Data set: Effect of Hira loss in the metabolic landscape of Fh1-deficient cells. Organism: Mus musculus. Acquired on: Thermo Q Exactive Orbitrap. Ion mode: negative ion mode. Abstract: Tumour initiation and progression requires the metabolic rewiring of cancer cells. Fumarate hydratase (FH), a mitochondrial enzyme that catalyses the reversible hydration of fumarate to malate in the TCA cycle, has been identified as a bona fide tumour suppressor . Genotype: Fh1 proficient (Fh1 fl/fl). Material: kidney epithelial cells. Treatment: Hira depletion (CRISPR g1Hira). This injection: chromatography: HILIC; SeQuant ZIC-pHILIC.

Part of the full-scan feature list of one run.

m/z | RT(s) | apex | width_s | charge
281.249 | 486 | 2.6e5 | 67 | -
194.906 | 486 | 2.5e5 | 17 | -
178.844 | 486 | 2.5e5 | 39 | -
141.020 | 486 | 2.5e5 | 61 | -
124.122 | 486 | 1.6e5 | 36 | -
103.040 | 486 | 1.5e5 | 15 | -
307.036 | 486 | 1.4e5 | 7 | -
96.009 | 486 | 1.4e5 | 35 | -
224.013 | 486 | 1.4e5 | 7 | -
199.805 | 486 | 1.2e5 | 6 | -
132.868 | 487 | 1.1e6 | 16 | -
148.044 | 487 | 2.7e5 | 40 | -
180.067 | 487 | 2.6e5 | 21 | -
256.237 | 487 | 1.4e5 | 36 | -
168.019 | 487 | 1.3e5 | 10 | -
87.045 | 488 | 1.1e6 | 495 | 1
283.265 | 488 | 3.5e5 | 58 | -
146.025 | 488 | 2.7e5 | 142 | -
151.040 | 488 | 1.8e5 | 93 | -
178.840 | 488 | 1.7e5 | 28 | -
123.057 | 488 | 1.4e5 | 16 | -
71.014 | 490 | 4.9e5 | 6 | -
99.022 | 490 | 1.3e5 | 9 | -
322.084 | 490 | 1.1e5 | 14 | -
155.108 | 490 | 9.7e4 | 27 | -
80.917 | 491 | 2.7e5 | 12 | -
125.900 | 491 | 2.0e5 | 13 | -
344.103 | 491 | 1.7e5 | 15 | -
224.791 | 491 | 1.2e5 | 13 | -
111.045 | 491 | 9.8e4 | 14 | -
248.974 | 492 | 6.4e5 | 229 | -
161.057 | 492 | 3.5e5 | 15 | -
180.841 | 492 | 2.1e5 | 37 | -
122.033 | 492 | 1.2e5 | 25 | -
177.092 | 492 | 1.1e5 | 20 | -
155.072 | 492 | 1.0e5 | 17 | -
202.072 | 493 | 4.0e5 | 13 | -
397.117 | 493 | 2.0e5 | 16 | -
227.202 | 493 | 1.4e5 | 19 | -
341.121 | 493 | 1.4e5 | 9 | -
166.045 | 493 | 1.0e5 | 16 | -
196.098 | 493 | 9.6e4 | 43 | -
71.014 | 494 | 9.8e5 | 5 | -
275.055 | 494 | 3.9e5 | 30 | -
74.991 | 494 | 1.3e5 | 37 | -
289.105 | 494 | 1.1e5 | 7 | -
79.956 | 494 | 1.1e5 | 21 | -
293.011 | 495 | 8.0e5 | 25 | -
323.080 | 495 | 4.0e5 | 28 | -
176.844 | 495 | 3.5e5 | 38 | -
353.091 | 495 | 1.8e5 | 22 | -
275.000 | 495 | 1.1e5 | 15 | -
117.056 | 495 | 1.1e5 | 19 | -
194.083 | 495 | 9.6e4 | 23 | -
368.125 | 497 | 4.5e5 | 24 | -
80.917 | 497 | 3.2e5 | 5 | -
217.019 | 497 | 1.8e5 | 24 | -
277.051 | 497 | 1.5e5 | 12 | -
103.999 | 498 | 7.7e5 | 27 | -
295.008 | 498 | 2.5e5 | 24 | -
307.085 | 498 | 1.6e5 | 44 | -
107.050 | 498 | 1.0e5 | 52 | -
376.138 | 498 | 1.0e5 | 9 | -
215.025 | 499 | 4.1e5 | 44 | -
102.038 | 499 | 1.6e5 | 25 | -
206.047 | 499 | 1.2e5 | 25 | -
131.091 | 499 | 1.1e5 | 19 | -
114.056 | 500 | 4.8e5 | 141 | -
169.087 | 500 | 4.5e5 | 516 | -
239.078 | 500 | 1.5e5 | 16 | -
100.041 | 500 | 1.3e5 | 41 | -
166.062 | 500 | 1.2e5 | 21 | -
138.056 | 500 | 1.0e5 | 14 | -
227.104 | 500 | 9.7e4 | 20 | -
261.984 | 500 | 9.4e4 | 22 | -
192.052 | 501 | 3.0e5 | 10 | -
202.084 | 501 | 2.4e5 | 14 | -
172.993 | 501 | 1.5e5 | 35 | -
278.982 | 502 | 2.6e5 | 28 | -
427.127 | 503 | 4.2e5 | 25 | -
259.083 | 503 | 2.2e5 | 83 | -
377.143 | 503 | 2.1e5 | 32 | -
154.088 | 503 | 1.8e5 | 37 | -
433.093 | 503 | 1.8e5 | 9 | -
239.024 | 503 | 1.4e5 | 22 | -
172.001 | 503 | 1.3e5 | 12 | -
319.071 | 503 | 1.3e5 | 10 | -
223.134 | 503 | 9.8e4 | 17 | -
326.125 | 503 | 9.5e4 | 9 | -
464.097 | 505 | 2.1e5 | 20 | -
784.151 | 505 | 1.6e5 | 10 | -
93.010 | 505 | 1.4e5 | 13 | -
94.038 | 505 | 1.1e5 | 8 | -
168.050 | 506 | 6.6e5 | 104 | -
125.900 | 506 | 2.3e5 | 15 | -
135.971 | 506 | 2.2e5 | 43 | -
256.087 | 506 | 1.9e5 | 51 | -
95.976 | 506 | 1.9e5 | 15 | -
403.083 | 506 | 1.2e5 | 27 | -
232.094 | 507 | 4.4e5 | 22 | -
360.012 | 507 | 3.5e5 | 37 | -
99.022 | 507 | 1.3e5 | 16 | -
87.009 | 508 | 1.3e6 | 72 | -
361.008 | 508 | 1.2e6 | 38 | -
178.072 | 508 | 1.1e6 | 16 | 1
253.087 | 508 | 5.9e5 | 54 | -
188.057 | 508 | 2.9e5 | 14 | -
99.009 | 508 | 2.1e5 | 51 | -
285.099 | 508 | 1.0e5 | 8 | -
167.058 | 509 | 7.9e5 | 142 | -
462.098 | 509 | 3.0e5 | 20 | -
366.119 | 509 | 1.4e5 | 8 | -
309.103 | 509 | 1.3e5 | 9 | -
211.134 | 509 | 1.2e5 | 25 | -
171.020 | 509 | 1.0e5 | 12 | -
130.096 | 509 | 9.4e4 | 23 | -
205.160 | 510 | 1.2e5 | 43 | -
438.985 | 510 | 1.2e5 | 12 | -
258.983 | 512 | 1.2e6 | 54 | -
463.095 | 512 | 1.1e6 | 20 | -
282.034 | 512 | 4.9e5 | 27 | -
300.113 | 512 | 3.2e5 | 22 | -
358.137 | 512 | 3.0e5 | 20 | -
210.081 | 512 | 2.6e5 | 31 | -
99.045 | 512 | 1.8e5 | 48 | -
146.083 | 512 | 1.8e5 | 12 | -
326.146 | 512 | 1.7e5 | 9 | -
362.009 | 512 | 1.7e5 | 29 | -
215.019 | 512 | 1.6e5 | 23 | -
269.088 | 512 | 1.3e5 | 13 | -
541.072 | 512 | 1.3e5 | 15 | -
153.017 | 512 | 1.2e5 | 8 | -
148.991 | 512 | 1.1e5 | 14 | -
110.073 | 512 | 1.1e5 | 18 | -
204.056 | 512 | 1.1e5 | 27 | -
145.124 | 512 | 1.0e5 | 13 | -
390.145 | 513 | 1.2e6 | 43 | -
136.992 | 513 | 8.6e5 | 67 | -
73.029 | 513 | 5.2e5 | 43 | -
125.900 | 513 | 2.5e5 | 9 | -
473.240 | 513 | 2.3e5 | 10 | -
311.169 | 513 | 1.7e5 | 37 | -
328.156 | 513 | 1.3e5 | 26 | -
274.125 | 513 | 1.2e5 | 8 | -
85.029 | 514 | 1.1e6 | 35 | -
199.171 | 514 | 3.0e5 | 147 | -
330.123 | 514 | 2.4e5 | 39 | -
601.233 | 514 | 1.4e5 | 22 | -
381.103 | 514 | 1.2e5 | 10 | -
93.035 | 515 | 1.2e6 | 85 | 1
74.024 | 515 | 4.5e5 | 6 | -
308.058 | 515 | 2.2e5 | 38 | -
194.119 | 515 | 1.5e5 | 22 | -
406.172 | 515 | 9.6e4 | 10 | -
125.036 | 515 | 9.6e4 | 8 | -
273.121 | 516 | 6.9e5 | 14 | -
444.087 | 516 | 3.3e5 | 36 | -
391.149 | 516 | 2.3e5 | 28 | -
384.121 | 516 | 1.5e5 | 15 | -
383.115 | 516 | 1.4e5 | 14 | -
79.956 | 516 | 1.3e5 | 12 | -
127.051 | 516 | 1.2e5 | 30 | -
117.056 | 516 | 1.0e5 | 8 | -
236.174 | 517 | 3.7e5 | 515 | -
245.067 | 517 | 1.7e5 | 5 | -
423.158 | 517 | 1.2e5 | 6 | -
110.976 | 517 | 1.2e5 | 23 | -
103.999 | 518 | 7.9e5 | 25 | -
118.047 | 518 | 6.5e5 | 8 | -
367.082 | 518 | 4.1e5 | 35 | -
367.087 | 518 | 3.2e5 | 26 | -
296.115 | 518 | 2.5e5 | 71 | -
217.039 | 518 | 2.4e5 | 20 | -
118.043 | 518 | 2.2e5 | 5 | -
254.104 | 518 | 1.7e5 | 6 | -
239.060 | 518 | 1.6e5 | 40 | -
312.146 | 518 | 1.2e5 | 10 | -
540.228 | 518 | 1.2e5 | 11 | -
80.965 | 520 | 4.2e5 | 89 | -
118.044 | 520 | 2.7e5 | 11 | -
143.072 | 520 | 2.4e5 | 43 | -
242.104 | 520 | 2.2e5 | 44 | -
212.055 | 520 | 2.1e5 | 8 | -
376.093 | 520 | 1.9e5 | 14 | -
419.013 | 520 | 1.8e5 | 5 | -
257.067 | 520 | 1.3e5 | 31 | -
353.110 | 520 | 1.3e5 | 21 | -
260.981 | 521 | 1.2e6 | 50 | -
149.046 | 521 | 7.2e5 | 46 | -
417.190 | 521 | 5.1e5 | 36 | 1
118.057 | 521 | 4.0e5 | 15 | -
418.173 | 521 | 3.6e5 | 47 | -
307.095 | 521 | 2.1e5 | 18 | -
485.169 | 521 | 1.7e5 | 7 | -
470.181 | 521 | 1.3e5 | 8 | -
158.044 | 521 | 1.3e5 | 9 | -
129.092 | 522 | 1.1e6 | 91 | -
74.025 | 522 | 1.1e6 | 14 | -
259.092 | 522 | 9.8e5 | 10 | 1
74.530 | 522 | 7.7e5 | 16 | -
385.117 | 522 | 5.0e5 | 33 | -
78.919 | 522 | 4.2e5 | 50 | -
200.054 | 522 | 3.0e5 | 16 | -
340.071 | 522 | 2.6e5 | 11 | -
468.154 | 522 | 2.1e5 | 8 | -
292.017 | 522 | 2.0e5 | 13 | -
342.135 | 522 | 1.8e5 | 16 | -
196.029 | 522 | 1.7e5 | 8 | -
178.018 | 522 | 1.3e5 | 8 | -
211.084 | 523 | 1.1e6 | 15 | 1
280.104 | 523 | 1.0e6 | 13 | 1
375.155 | 523 | 7.7e5 | 13 | 1
265.149 | 523 | 6.7e5 | 48 | 1
91.778 | 523 | 5.8e5 | 32 | -
486.165 | 523 | 4.9e5 | 15 | -
243.088 | 523 | 4.2e5 | 88 | -
245.096 | 523 | 3.1e5 | 8 | -
141.003 | 523 | 3.0e5 | 28 | -
322.096 | 523 | 2.3e5 | 7 | -
300.131 | 523 | 2.3e5 | 10 | -
188.093 | 523 | 2.0e5 | 11 | -
325.185 | 523 | 1.5e5 | 7 | -
402.089 | 523 | 1.3e5 | 8 | -
184.109 | 523 | 1.3e5 | 8 | -
382.105 | 524 | 8.3e5 | 20 | -
298.101 | 524 | 4.5e5 | 10 | -
274.178 | 524 | 3.0e5 | 10 | -
446.086 | 524 | 2.6e5 | 7 | -
454.242 | 524 | 1.8e5 | 7 | -
140.011 | 524 | 1.8e5 | 37 | -
91.529 | 524 | 1.6e5 | 23 | -
386.183 | 524 | 1.5e5 | 18 | -
248.055 | 524 | 1.5e5 | 14 | -
167.054 | 524 | 1.5e5 | 47 | -
231.051 | 524 | 1.3e5 | 9 | -
267.073 | 524 | 1.3e5 | 17 | -
127.040 | 524 | 1.3e5 | 21 | -
368.156 | 524 | 1.2e5 | 11 | -
131.035 | 525 | 1.2e6 | 54 | 1
401.077 | 525 | 3.2e5 | 15 | -
102.028 | 525 | 1.8e5 | 24 | -
125.097 | 525 | 1.7e5 | 6 | -
155.072 | 525 | 1.2e5 | 18 | -
255.088 | 525 | 1.1e5 | 21 | -
205.053 | 526 | 3.8e5 | 46 | -
244.120 | 526 | 2.9e5 | 76 | -
177.041 | 526 | 2.1e5 | 21 | -
224.093 | 526 | 1.7e5 | 7 | -
368.127 | 526 | 1.6e5 | 11 | -
326.125 | 526 | 1.4e5 | 15 | -
217.072 | 526 | 1.3e5 | 33 | -
145.124 | 526 | 1.3e5 | 7 | -
204.056 | 526 | 1.2e5 | 16 | -
344.151 | 526 | 1.2e5 | 8 | -
222.062 | 528 | 5.5e5 | 47 | -
277.087 | 528 | 1.6e5 | 8 | -
522.200 | 528 | 1.2e5 | 35 | -
271.083 | 528 | 1.1e5 | 22 | -
87.009 | 529 | 1.3e6 | 29 | -
277.034 | 529 | 8.4e5 | 36 | -
384.105 | 529 | 4.4e5 | 24 | 1
125.901 | 529 | 3.7e5 | 31 | -
83.014 | 529 | 3.0e5 | 38 | -
225.062 | 529 | 2.1e5 | 44 | -
174.947 | 529 | 2.1e5 | 3 | -
381.204 | 529 | 1.9e5 | 17 | -
399.132 | 529 | 1.6e5 | 6 | -
135.082 | 529 | 1.5e5 | 9 | -
462.098 | 529 | 1.3e5 | 10 | -
259.105 | 529 | 1.2e5 | 6 | -
297.154 | 529 | 1.0e5 | 25 | -
445.084 | 530 | 1.2e6 | 39 | -
73.029 | 530 | 5.2e5 | 22 | -
549.175 | 530 | 4.8e5 | 24 | -
125.025 | 530 | 4.4e5 | 37 | -
155.002 | 530 | 1.7e5 | 8 | -
239.024 | 530 | 1.3e5 | 7 | -
647.248 | 530 | 1.1e5 | 8 | -
72.993 | 531 | 2.7e5 | 45 | -
211.002 | 531 | 2.7e5 | 7 | -
116.929 | 531 | 2.6e5 | 16 | -
141.020 | 531 | 2.3e5 | 90 | -
170.102 | 531 | 1.7e5 | 9 | -
391.065 | 531 | 1.6e5 | 6 | -
400.131 | 531 | 1.2e5 | 10 | -
158.054 | 531 | 1.0e5 | 16 | -
75.009 | 532 | 5.9e5 | 90 | -
185.155 | 532 | 2.7e5 | 18 | -
79.956 | 532 | 1.7e5 | 6 | -
254.104 | 532 | 1.6e5 | 6 | -
141.017 | 532 | 1.3e5 | 11 | -
199.134 | 532 | 1.1e5 | 14 | -
95.014 | 533 | 4.8e5 | 41 | -
102.064 | 533 | 1.7e5 | 11 | -
218.079 | 533 | 1.5e5 | 8 | -
149.097 | 533 | 1.3e5 | 11 | -
265.048 | 533 | 1.1e5 | 5 | -
300.112 | 535 | 2.5e5 | 11 | -
99.009 | 535 | 2.4e5 | 38 | -
115.004 | 535 | 1.6e5 | 14 | -
270.101 | 535 | 1.5e5 | 11 | -
124.002 | 536 | 1.2e6 | 11 | -
555.156 | 536 | 7.2e5 | 26 | -
306.067 | 536 | 5.3e5 | 15 | -
124.000 | 536 | 4.4e5 | 14 | -
194.050 | 536 | 4.1e5 | 16 | -
123.999 | 536 | 3.6e5 | 9 | -
491.125 | 536 | 2.3e5 | 5 | -
124.023 | 536 | 1.8e5 | 6 | -
225.077 | 536 | 1.7e5 | 9 | -
374.113 | 536 | 1.4e5 | 9 | -
415.104 | 536 | 1.4e5 | 8 | -
123.009 | 536 | 1.2e5 | 32 | -
131.091 | 536 | 1.1e5 | 9 | -
290.089 | 536 | 1.1e5 | 14 | -
126.012 | 537 | 1.2e6 | 6 | -
382.049 | 537 | 7.9e5 | 15 | 1
492.121 | 537 | 6.1e5 | 11 | -
554.160 | 537 | 3.6e5 | 31 | -
123.971 | 537 | 3.3e5 | 7 | -
211.062 | 537 | 1.7e5 | 9 | -
461.161 | 537 | 1.4e5 | 18 | -
239.130 | 537 | 1.2e5 | 13 | -
271.005 | 538 | 5.6e5 | 15 | -
297.048 | 538 | 2.1e5 | 58 | -
347.104 | 539 | 3.3e5 | 15 | -
79.956 | 540 | 5.2e5 | 14 | -
433.114 | 540 | 2.1e5 | 8 | -
585.126 | 540 | 1.9e5 | 8 | -
624.067 | 540 | 1.8e5 | 5 | -
79.957 | 541 | 8.2e5 | 13 | -
499.053 | 541 | 5.8e5 | 8 | -
286.061 | 541 | 4.7e5 | 14 | -
506.126 | 541 | 3.9e5 | 13 | -
106.981 | 541 | 2.5e5 | 13 | -
556.160 | 541 | 1.7e5 | 11 | -
97.030 | 541 | 1.7e5 | 13 | -
493.125 | 541 | 1.4e5 | 9 | -
307.167 | 541 | 1.3e5 | 21 | -
133.087 | 541 | 1.1e5 | 68 | -
436.160 | 543 | 7.5e5 | 31 | 1
311.115 | 543 | 2.2e5 | 39 | -
505.107 | 543 | 2.1e5 | 9 | -
631.141 | 543 | 2.1e5 | 11 | -
346.128 | 543 | 2.0e5 | 13 | -
144.111 | 543 | 1.9e5 | 39 | -
164.000 | 543 | 1.6e5 | 6 | -
637.195 | 543 | 1.5e5 | 9 | -
206.011 | 543 | 1.4e5 | 10 | -
103.040 | 543 | 1.3e5 | 11 | -
122.033 | 543 | 1.3e5 | 30 | -
460.112 | 543 | 1.2e5 | 9 | -
297.973 | 544 | 3.3e5 | 20 | -
353.091 | 544 | 2.4e5 | 18 | -
219.171 | 544 | 1.8e5 | 11 | -
227.202 | 544 | 1.8e5 | 7 | -
123.899 | 544 | 1.3e5 | 10 | -
125.005 | 545 | 7.9e5 | 14 | -
268.104 | 545 | 6.2e5 | 10 | -
328.118 | 545 | 4.5e5 | 36 | -
141.092 | 545 | 1.4e5 | 47 | -
73.029 | 546 | 4.4e5 | 51 | -
157.087 | 546 | 2.9e5 | 77 | -
436.114 | 546 | 2.0e5 | 15 | -
178.844 | 546 | 2.0e5 | 18 | -
376.139 | 546 | 1.6e5 | 9 | -
243.985 | 546 | 1.4e5 | 14 | -
272.115 | 546 | 1.2e5 | 13 | -
152.044 | 546 | 1.2e5 | 12 | -
128.008 | 546 | 1.1e5 | 10 | -
240.088 | 547 | 2.9e5 | 50 | -
269.104 | 547 | 2.4e5 | 39 | -
189.077 | 547 | 2.3e5 | 37 | -
638.214 | 547 | 1.7e5 | 8 | -
320.093 | 547 | 1.6e5 | 11 | -
277.059 | 547 | 1.3e5 | 9 | -
263.071 | 547 | 1.2e5 | 8 | -
111.045 | 547 | 1.1e5 | 7 | -
258.099 | 547 | 1.1e5 | 18 | -
239.141 | 548 | 9.5e5 | 140 | -
341.151 | 548 | 4.4e5 | 13 | -
78.958 | 548 | 2.5e5 | 12 | -
199.098 | 548 | 1.5e5 | 35 | -
345.144 | 548 | 1.4e5 | 10 | -
125.014 | 548 | 1.4e5 | 15 | -
186.078 | 548 | 1.3e5 | 9 | -
300.120 | 548 | 1.2e5 | 6 | -
364.093 | 548 | 1.1e5 | 9 | -
89.037 | 548 | 1.1e5 | 8 | -
228.052 | 548 | 1.0e5 | 5 | -
252.136 | 548 | 9.9e4 | 13 | -
370.125 | 548 | 9.6e4 | 9 | -
117.056 | 548 | 9.4e4 | 46 | -
201.077 | 549 | 4.0e5 | 77 | -
316.117 | 549 | 4.0e5 | 33 | -
112.052 | 549 | 3.7e5 | 45 | -
216.088 | 549 | 3.0e5 | 80 | -
116.036 | 549 | 2.9e5 | 20 | -
164.036 | 549 | 2.9e5 | 39 | -
225.077 | 549 | 2.4e5 | 37 | -
